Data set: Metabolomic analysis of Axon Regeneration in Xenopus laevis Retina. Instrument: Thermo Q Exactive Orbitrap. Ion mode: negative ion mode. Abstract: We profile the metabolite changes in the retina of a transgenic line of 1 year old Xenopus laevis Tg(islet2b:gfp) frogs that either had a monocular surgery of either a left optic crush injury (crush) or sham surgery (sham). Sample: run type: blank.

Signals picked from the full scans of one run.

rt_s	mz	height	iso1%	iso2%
508	183.847	6.4e2	-	-
508	144.893	5.7e2	-	-
508	162.911	5.6e2	-	-
508	188.880	5.3e2	-	-
510	134.864	7.9e4	-	-
510	134.865	5.2e4	-	-
510	164.835	3.8e4	2	11
510	136.861	1.4e4	-	-
510	248.960	1.3e4	-	-
510	189.931	1.3e4	-	-
510	159.868	7.3e3	-	-
510	146.938	7.2e3	-	-
510	138.859	6.1e3	-	-
510	126.880	5.1e3	-	-
510	179.902	5.0e3	-	-
510	180.878	4.3e3	-	-
510	238.931	3.4e3	-	-
510	188.932	2.6e3	-	-
510	168.875	1.7e3	-	-
510	265.951	1.2e3	-	-
510	170.872	1.1e3	-	-
510	311.169	1.0e3	-	-
510	350.874	9.8e2	-	-
510	135.970	9.3e2	-	-
510	172.829	8.4e2	-	-
510	262.903	8.2e2	-	-
510	249.887	8.0e2	-	-
510	334.902	7.4e2	-	-
510	138.018	5.7e2	-	-
510	191.945	4.5e2	-	-
510	178.942	4.4e2	-	-
510	197.807	4.0e2	-	-
512	94.989	1.0e3	-	-
513	105.018	2.4e4	-	-
513	102.955	9.2e3	-	-
513	82.953	6.1e3	-	-
513	119.034	4.6e3	-	-
513	96.959	4.2e3	-	-
518	87.682	8.2e2	-	-
521	162.838	7.9e4	3	-
